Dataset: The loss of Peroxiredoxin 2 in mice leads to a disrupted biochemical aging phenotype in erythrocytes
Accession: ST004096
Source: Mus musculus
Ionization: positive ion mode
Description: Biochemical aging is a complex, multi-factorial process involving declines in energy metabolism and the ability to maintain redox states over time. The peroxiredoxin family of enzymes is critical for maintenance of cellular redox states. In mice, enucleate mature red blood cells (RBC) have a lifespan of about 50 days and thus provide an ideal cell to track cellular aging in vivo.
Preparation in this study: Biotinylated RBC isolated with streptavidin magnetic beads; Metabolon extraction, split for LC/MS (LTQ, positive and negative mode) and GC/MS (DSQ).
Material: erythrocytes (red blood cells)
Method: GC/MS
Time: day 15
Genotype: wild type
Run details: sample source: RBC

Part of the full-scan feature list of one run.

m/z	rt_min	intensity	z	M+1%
61.1	11.36	8.9e4	-	-
68.2	11.36	7.0e4	-	-
115.1	11.36	6.7e4	-	-
99.1	11.36	6.4e4	-	-
205.7	11.39	6.6e4	-	-
66.1	11.40	6.5e4	-	-
280.8	11.44	6.4e4	-	-
146.7	11.46	1.2e5	-	-
191.0	11.46	7.0e4	-	-
355.1	11.46	9.2e4	-	-
281.2	11.46	1.3e5	-	-
205.4	11.49	8.0e4	-	-
96.1	11.53	8.3e4	-	-
304.7	11.54	1.1e5	-	-
191.1	11.54	2.1e5	-	-
318.3	11.54	1.4e5	1	21
129.0	11.54	1.1e5	-	-
205.1	11.54	6.9e4	-	-
55.1	11.54	6.7e4	-	-
320.3	11.54	6.4e4	-	-
204.2	11.55	1.5e5	-	-
148.1	11.55	1.0e5	-	-
265.0	11.55	8.9e4	-	-
146.4	11.55	8.6e4	-	-
221.2	11.56	6.5e4	-	-
209.0	11.56	1.2e5	-	-
146.7	11.61	9.2e4	-	-
102.8	11.62	1.0e5	-	-
273.4	11.62	8.6e4	-	-
84.3	11.62	6.6e4	-	-
72.2	11.62	6.6e4	-	-
272.7	11.62	6.6e4	-	-
71.1	11.62	2.8e5	-	-
104.2	11.62	2.4e5	-	-
78.1	11.62	2.1e5	-	-
77.0	11.62	2.0e5	-	-
69.1	11.62	1.8e5	-	-
117.1	11.62	1.7e5	-	-
70.1	11.62	1.7e5	-	-
85.2	11.62	1.7e5	-	-
